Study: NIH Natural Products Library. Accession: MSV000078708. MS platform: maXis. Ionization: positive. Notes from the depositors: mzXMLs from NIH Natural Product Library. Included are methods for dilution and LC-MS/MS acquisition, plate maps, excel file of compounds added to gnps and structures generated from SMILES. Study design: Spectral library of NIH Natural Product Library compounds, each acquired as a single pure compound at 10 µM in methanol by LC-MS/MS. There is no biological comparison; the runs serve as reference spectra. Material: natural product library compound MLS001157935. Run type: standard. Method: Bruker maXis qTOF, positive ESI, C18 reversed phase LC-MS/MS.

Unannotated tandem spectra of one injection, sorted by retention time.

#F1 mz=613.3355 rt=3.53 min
126.9476 100
446.8789 84
287.1570 82
268.9620 72
451.8372 65
601.7554 63
417.8755 60
153.1092 58
388.1454 53
207.9159 51
611.2990 51
432.2080 47
299.9096 46
428.9701 46
593.0429 46
407.8825 42
395.9958 39
495.3773 35
431.1411 30
536.2113 21
369.1655 9

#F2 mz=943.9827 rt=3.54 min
943.9789 100
600.5943 62
382.8778 41
327.0267 36
680.7046 36
301.8777 35
775.7358 35
790.1597 35
741.4006 33
192.9477 32
536.7398 31
603.1382 29
480.8799 28
317.8633 26
500.8145 25
767.5698 21
741.0483 21
784.9150 17
521.8902 17
600.6431 17
521.9221 16
716.9423 15
659.9999 8
534.1101 7

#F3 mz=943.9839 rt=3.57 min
943.9899 100
452.0227 41
609.9271 41
668.6951 35
185.0432 34
459.8722 34
447.2200 32
584.9476 32
501.9776 32
674.4254 32
231.0884 29
536.8550 27
901.9755 27
672.8344 25
262.2736 25
614.1764 24
760.6871 13
469.8535 12
644.0118 11
357.1953 11
694.6451 11
174.2168 4
428.3604 4

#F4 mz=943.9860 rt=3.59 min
943.9967 100
895.9188 45
773.3209 44
536.0254 39
709.9039 39
395.4853 36
684.6309 36
942.0781 36
527.3105 34
730.6661 32
714.8708 30
662.7640 28
590.9174 27
769.7275 27
596.7812 25
375.2133 24
661.8318 24
432.2248 23
565.9697 23
735.7051 23
139.9294 22
430.3359 20
770.6057 17
331.7588 16
744.1508 9

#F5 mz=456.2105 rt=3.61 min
356.1521 100
257.0791 49
229.0886 44
281.0786 27
408.1806 27
329.6670 26
407.2040 26
432.9620 25
155.0909 24
258.0799 23
182.0154 23
142.1894 22
288.1229 22
357.1486 22
99.0839 22
184.0889 22
123.0957 21
253.0887 21
299.0922 21
173.0913 20
239.0842 20
287.9405 20
280.0851 18
271.1014 17
302.1235 17
260.9732 16
171.0345 16
300.0997 15
338.1403 14
406.1645 13
360.7517 7

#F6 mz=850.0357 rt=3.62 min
808.0012 100
152.0866 49
623.3162 49
641.2324 48
677.0906 46
655.9856 42
123.9407 37
676.0139 36
809.0081 34
522.7731 33
339.9297 32
313.1122 31
544.9748 28
772.9618 28
561.7591 27
107.9660 26
813.1346 26
418.0714 25
830.3591 22
483.1176 21
620.7349 20
656.8647 20
226.7972 19
755.8867 18
808.0743 18
850.0314 15
676.7437 12
304.1803 5
322.8741 5

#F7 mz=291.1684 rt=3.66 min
132.0835 100
148.0296 75
115.0607 57
116.0534 53
121.0638 52
191.0146 48
96.0426 45
137.9634 37
130.0704 36
128.0647 25
282.7861 22

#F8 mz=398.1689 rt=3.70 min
231.0680 100
121.0655 67
272.0888 62
330.1343 59
273.0789 44
232.0654 44
150.0096 35
274.0860 34
223.9137 33
228.1297 33
331.1403 33
230.9673 32
135.0080 31
208.0882 31
395.1575 31
175.0163 30
245.0807 29
132.0731 28
256.9533 27
294.8643 27
357.0674 27
214.0592 25
233.0713 25
113.0286 24
213.0442 24
353.2191 24
260.0959 24
333.1377 24
332.1430 23
319.1348 15
203.0686 14
97.9971 14
361.1710 10
287.3528 8
362.1400 3

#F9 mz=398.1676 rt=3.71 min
231.0668 100
330.1328 89
121.0627 65
273.0774 51
132.0794 47
232.0729 38
164.0811 36
153.9526 35
177.9911 34
259.1178 32
396.1504 29
316.0950 29
331.1348 27
245.0817 26
158.9615 26
217.0779 25
395.1646 25
202.0545 24
130.0639 23
230.9794 23
319.1384 23
272.0871 22
332.7854 22
213.0573 18
106.0634 10

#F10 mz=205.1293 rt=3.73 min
147.0424 100
162.0860 42
120.9564 39
110.9750 35
175.0349 34
144.8983 25
134.0524 12

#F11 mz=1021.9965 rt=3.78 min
943.9943 100
768.3480 45
896.7535 39
658.7686 37
425.9378 36
672.0195 36
803.6614 36
825.6512 36
561.9335 34
616.8574 33
273.0712 32
607.1486 31
898.9004 30
618.6885 29
633.8749 29
802.7138 29
829.0403 29
466.1595 28
848.6681 28
945.9985 28
559.8077 27
678.0282 26
681.7440 26
878.8147 26
938.0084 26
591.7114 24
622.1885 24
459.8981 16
172.0276 15
945.0071 15
370.1647 5
982.8848 5

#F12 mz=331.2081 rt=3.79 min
215.0186 100
297.0182 93
217.0312 82
273.9599 80
228.0217 77
261.0439 71
201.0007 54
97.9893 30
243.0391 18

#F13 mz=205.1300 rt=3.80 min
147.0440 100
148.0449 40
139.9743 27
160.1004 27
152.9912 27
185.0271 25
203.0288 25
182.0986 24
154.0639 23
114.0595 22
129.0333 21
97.1341 19
96.9400 19
132.0482 17
156.9679 17
120.9520 14
118.9683 11
149.8441 6
132.8728 5

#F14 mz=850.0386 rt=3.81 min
807.9983 100
808.9879 47
563.9736 40
322.0466 34
293.1616 34
227.2140 30
600.8338 30
696.7350 30
809.0211 30
276.9693 28
530.8772 28
320.9475 27
434.9189 27
297.1314 26
706.6678 26
676.9973 24
807.8988 24
560.8867 23
229.8980 23
635.9662 23
431.9479 21
514.7674 21
578.8506 21
409.9477 20
559.1298 20
723.6412 20
675.9976 19
441.0837 18
441.8709 15
460.9915 14
792.8648 12
541.0417 12
693.9901 11
441.9536 7

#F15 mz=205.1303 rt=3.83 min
147.0440 100
131.0553 28
129.0351 28
125.0093 19
102.0046 19
120.0125 17
111.0127 17
129.0160 17
101.0390 16
102.0396 15
203.0319 15
130.0385 13
148.0491 10
118.0408 9
123.9316 9
175.0373 9
148.9584 8
134.0131 4
149.1576 3

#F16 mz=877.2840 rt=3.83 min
470.1078 100
472.1131 56
445.1514 31
423.0219 26
276.1018 23
372.2043 21
482.9814 21
470.1717 21
404.0888 19
671.1935 19
230.0396 19
472.0692 19
466.7867 18
803.0401 17
389.9239 17
539.9537 17
337.0908 16
319.2592 15
471.1194 15
403.6808 14
724.7598 14
454.0815 14
468.8099 13
473.1162 13
471.0103 12
548.9633 12
824.1984 12
863.7216 11
474.1125 10
475.9040 9
473.4107 8
592.0110 8
452.1030 6
471.9654 6
566.3956 4
460.3545 2

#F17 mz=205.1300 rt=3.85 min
147.0437 100
129.0314 46
175.0390 29
111.0060 22
203.0412 22
148.0520 20
187.1228 16
106.9960 14
120.0451 14
118.0408 14
145.8390 14
116.0469 12
176.0341 12
127.9070 12
130.0385 12
104.0600 11
120.0102 11
143.8172 11
199.8790 11
156.9801 10
118.0646 10
131.0504 10
185.0295 10
146.9923 8
186.0163 8
148.1335 4
119.0463 3

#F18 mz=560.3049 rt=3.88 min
560.3039 100
449.1749 83
278.1361 68
552.2698 67
350.0838 62
400.9701 62
432.2349 62
339.8994 61
133.9900 59
473.1638 59
539.8751 59
418.2133 57
275.9133 54
440.1264 51
279.1195 49
413.2017 49
505.0904 49
341.1518 46
431.0419 45
240.9828 43
375.2246 43
385.8940 43
344.1803 42
361.0688 42
498.4208 42
355.9249 41
423.7794 41
156.9453 38
377.1935 33
399.8629 33
395.8136 25
507.4370 17

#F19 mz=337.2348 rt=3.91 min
105.0686 100
119.0904 92
209.1360 86
182.1112 81
170.1064 71
173.1331 68
135.1168 55
157.1084 52
196.1207 52
183.1299 51
159.0875 50
185.1353 50
155.0859 49
121.0636 48
145.0708 48
147.0914 48
171.1160 46
120.0823 45
131.0830 45
165.0747 45
241.1623 45
243.1684 45
332.9780 45
130.0827 44
133.1010 44
202.0291 44
237.1640 44
133.0643 43
143.0930 43
146.0962 43
100.0888 42
141.9236 42
142.0754 41
180.0895 41
221.1301 41
235.1453 41

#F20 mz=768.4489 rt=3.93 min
432.2249 100
433.2299 31
430.1798 18
359.2177 15
434.2302 10
431.1816 9
215.1205 8
432.1418 8
409.1738 7
334.1883 7
476.1080 7
416.9931 6
436.9005 6
380.9484 6
426.9690 6
564.0864 6
351.8848 6
557.0885 6
596.0712 6
260.8732 6
226.9557 5
453.8990 5
395.0854 5
340.9680 5
577.1082 5
296.1575 5
327.1381 5
403.1051 5
164.0657 5
435.2588 5
111.0336 4
177.0629 4
356.0375 4
360.2336 4
522.7087 4
261.1497 4

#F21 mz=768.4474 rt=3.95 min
432.2260 100
433.2314 34
430.1731 31
359.2175 16
431.1822 8
434.2346 6
360.2199 5
308.9485 3
483.5891 2
289.1163 2
385.0809 2
359.1159 2
307.8689 2
432.1373 2
254.0992 2
428.2321 2
432.1084 2
332.2805 2

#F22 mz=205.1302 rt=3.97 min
147.0438 100
129.0347 26
148.0490 18
131.0514 12
175.0414 11
120.0124 11
101.0429 10
157.0266 10
130.0390 9
102.0437 9
186.0326 9
203.0318 8
119.0501 8
118.0452 8
148.0133 7
97.1281 6
106.9033 6
134.0120 6
159.0395 6
147.0140 5
111.0083 5
177.0480 5
104.0031 5
156.1011 5
185.0620 5
133.0277 5
102.0114 5
120.9978 5
132.0452 5
185.0999 4
105.0321 4
158.0367 4
151.0180 4
129.0779 4
174.0354 4

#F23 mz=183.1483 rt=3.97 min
102.0064 100
111.0105 50
143.0165 50
146.0383 42
129.0299 40
141.9590 40
101.0408 37
157.0271 36
115.9654 35
118.0429 33
107.0001 29
130.9547 27
156.9402 27
120.0148 18
120.0473 9

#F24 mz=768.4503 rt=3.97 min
432.2269 100
433.2289 33
430.1742 25
359.2203 20
431.1802 13
360.2224 5
434.2254 5
434.2340 4
273.1562 4
427.2252 3
237.9091 3
179.0414 3
270.7144 3
349.4062 3
308.3752 3
284.2067 3
448.9427 3
332.9195 3
129.8592 2
203.0287 2
339.9506 2
383.9726 2
435.7072 2
295.0589 2
432.9737 2
238.1025 2
407.3198 2
431.8883 2
385.4131 2
323.2008 2
391.1665 2
430.0772 2
282.0867 2
378.3693 2
368.9703 2
396.0828 2

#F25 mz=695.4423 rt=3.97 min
359.2198 100
360.2243 15
432.2233 11
692.3794 8
156.9552 5
218.7584 5
356.2199 5
510.8814 5
237.1330 5
360.1540 5
511.1828 5
359.0938 4
410.9551 4
289.3602 4
247.1486 4
361.2390 4
693.4019 4
430.1084 4
357.6503 4
361.8103 4
395.3226 4
271.9306 4
468.8096 4
140.9601 4
178.1025 4
279.7049 4
359.2691 4
203.0287 4
241.0878 4
353.1627 4
253.8868 3
341.2031 3
464.0941 3
602.1849 3
297.8759 3
358.6981 3

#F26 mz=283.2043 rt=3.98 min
205.1320 100
142.0761 60
251.0721 60
152.1207 59
141.0712 56
147.0536 55
133.0999 54
167.0800 53
171.1201 51
244.0046 51
183.1135 48
160.0372 47
129.0596 46
172.0796 46
212.9859 46
117.9932 44
264.2271 44
197.0889 43
155.0807 42
184.0751 42
185.1351 42
233.0317 42
193.1135 39
201.0597 38
209.1287 38
210.1315 38
165.0717 37
253.2034 37
130.0702 32
120.0844 31
168.9789 31
133.0631 30
203.0287 29
101.9591 24
143.0829 22
197.8217 17

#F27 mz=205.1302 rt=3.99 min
147.0423 100
148.0534 38
130.0453 23
102.0032 22
157.0226 21
108.8756 20
129.0374 19
147.0696 18
182.0850 18
102.0496 18
146.9683 17
115.0563 16
179.0761 16
148.0125 15
175.0426 15
197.0499 14
184.0832 12
203.0317 11
146.8380 9
171.0785 7
131.0436 5
155.0461 5
128.0579 5
132.0526 5
182.1199 4

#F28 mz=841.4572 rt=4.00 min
432.2249 100
430.1761 100
431.1815 40
433.2273 30
360.2160 21
391.3045 12
383.1230 12
430.2539 11
286.2648 10
393.7967 10
164.0734 9
359.2169 9
766.7977 9
268.9033 9
415.1743 9
421.1163 9
243.8058 8
270.3085 8
434.2213 8
574.0903 8
214.0097 8
388.1925 8
427.2281 8
271.1371 8
435.2294 8
713.1154 8
223.0835 7
823.9183 7
183.9914 7
247.0016 7
509.1646 7
632.8824 7
200.1408 7
446.3489 7
307.1916 7
430.0384 6

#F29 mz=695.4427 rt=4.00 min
359.2199 100
360.2299 33
692.3893 18
357.0786 14
357.1995 13
692.8714 13
325.1719 13
101.0528 12
343.3316 12
356.2028 12
692.7891 12
693.3969 12
510.6522 11
549.0844 11
177.1132 10
191.1190 10
286.1158 10
388.8712 10
561.7772 10
305.9232 9
356.7477 9
169.1006 8
374.1266 8
374.8353 8
432.2145 8
359.7123 8
591.2316 8
290.2107 8
382.9439 7
273.7455 7
419.1459 7
625.3941 7
495.1868 7
359.1652 7
619.0344 5
430.2035 4

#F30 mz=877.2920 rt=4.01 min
470.1143 100
472.1140 74
471.1201 57
473.1219 30
452.0959 17
443.0206 9
408.7472 9
474.1229 9
362.0338 8
369.0240 8
247.0642 7
370.9765 7
438.1786 7
470.9368 7
782.0288 7
351.4295 7
377.0891 7
296.9253 7
374.0439 7
230.0215 6
404.1688 6
473.9564 6
275.0874 6
243.9394 6
402.0827 6
470.6604 6
494.8370 6
121.0504 6
357.9328 6
467.4533 6
298.6907 6
376.0386 6
476.0014 6
540.1849 6
639.8915 6
364.0522 5

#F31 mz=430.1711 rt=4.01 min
430.1733 100
359.2082 35
309.1449 24
361.2396 24
368.1415 24
330.1800 22
213.7915 21
106.0798 20
366.6689 20
139.0083 20
206.0805 19
287.0662 19
132.0824 18
303.0719 17
183.8970 16
273.1565 15
422.2855 15
233.0136 14
277.0784 14
281.0383 14
217.1254 13
348.3099 13
357.1615 13
149.0799 12
360.2072 11
375.2094 11
179.1827 8
350.1460 8
357.8087 8
184.2346 8
229.0988 7
224.0061 7
257.0746 5
375.9114 5
187.9816 4

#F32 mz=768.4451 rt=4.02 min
432.2267 100
430.1736 84
433.2294 27
431.1787 26
359.2194 12
434.2350 5
360.2231 4
233.0957 2
430.0675 2
301.8984 2
457.1447 2

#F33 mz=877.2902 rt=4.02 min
470.1148 100
472.1110 55
471.1202 35
473.1126 21
359.2212 14
189.0063 13
470.1765 11
454.1193 11
481.3121 8
522.6134 8
386.0663 8
394.9313 7
402.0750 7
432.2161 7
384.8705 7
702.1140 7
375.1786 7
421.1860 7
468.3060 7
755.9846 7
456.3110 6
614.0483 6
361.2203 6
331.1971 6
414.0560 6
537.3625 6
638.2014 6
364.0325 6
564.1340 6
430.1790 6
453.1192 6
471.9656 5
545.8481 5
671.1473 5
874.3828 5
269.9161 5

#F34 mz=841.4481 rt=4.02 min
432.2266 100
430.1714 71
431.1804 37
433.2313 21
359.2233 8
360.2299 8
387.7732 7
329.8329 6
136.9041 6
430.2294 6
479.1793 6
375.1863 5
409.3995 5
428.5170 5
411.1734 5
376.0426 5
376.1948 5
267.9024 4
328.1650 4
355.1182 4
401.2174 4
460.1692 4
336.4006 4
288.0078 4
364.1009 4
386.1641 4
393.0192 4
679.9052 4
227.7512 4
247.9160 4
280.0349 4
389.8336 4
259.1243 4
357.1724 4
443.1675 4
486.1448 4

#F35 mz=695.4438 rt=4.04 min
359.2203 100
360.2251 28
356.2256 11
361.2178 7
432.2299 7
361.2407 5
358.9732 4
252.9240 4
283.0640 4
297.9141 4
273.1764 4
564.7584 4
181.7979 4
254.9856 3
305.1198 3
169.1007 3
224.8380 3
314.9850 3
342.2522 3
345.1931 3
236.2301 3
271.7964 3
356.8265 3
283.1678 3
314.2295 3
340.3475 3
349.1277 3
359.0788 3
286.2878 3
313.1685 3
394.3502 3
463.1605 3
182.9079 3
210.7844 3
243.1600 3
333.1270 3

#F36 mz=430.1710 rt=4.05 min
268.1012 100
261.0889 92
285.0499 80
357.1729 79
116.0749 67
223.9377 67
359.1542 67
206.0406 65
277.1249 65
414.2019 62
121.0658 61
198.7889 61
360.2202 61
389.8102 61
292.1503 56
359.2220 56
390.4785 56
242.1183 55
300.9000 53
273.1565 48
420.4594 47
358.1667 45
359.1052 44
369.0817 44
265.0984 42
148.8832 41
238.0814 41
310.9394 41
260.2341 39
273.2882 21

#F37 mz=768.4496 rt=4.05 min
432.2268 100
430.1722 50
433.2284 41
359.2183 15
431.1776 13
434.2332 11
360.2205 7
513.1248 4
378.8888 4
402.9816 4
273.7984 4
430.9521 4
418.4376 4
412.1266 4
252.0763 3
287.9910 3
163.0909 3
357.1782 3
190.8936 3
245.7304 3
386.9077 3
414.2271 3
430.2989 3
126.9433 3
667.9597 3
261.1371 3
340.1676 3
396.6658 3
432.1298 3
360.2791 3
273.1566 3
302.8157 3
424.3992 3
522.9731 3
188.8832 3
359.1240 3

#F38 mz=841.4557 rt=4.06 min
432.2278 100
430.1754 55
433.2298 35
431.1762 18
434.2328 4
359.2269 2

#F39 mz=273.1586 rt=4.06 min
132.0824 100
216.9401 65
130.0688 49
133.0862 41
130.0975 40
188.0388 40
112.0784 36
198.9095 34
229.0536 33
215.1468 26
154.0638 23
129.9478 19

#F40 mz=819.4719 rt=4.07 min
132.0807 100
121.0652 65
408.1937 51
340.1520 45
273.1616 42
245.1634 37
410.2460 25
411.2402 25
130.0665 21
241.0839 21
341.1557 18
251.1791 17
133.0876 16
247.1675 11
411.2701 10
123.0720 9
195.8643 9
122.0734 9
340.9498 9
403.4410 9
177.9645 9
166.8024 8
282.1187 8
409.1872 8
246.1657 8
273.6962 8
284.1096 8
284.8548 8
246.2110 7
412.2500 7
121.1008 7
102.1341 7
109.1084 7
223.8631 7
342.1562 7
642.0887 7
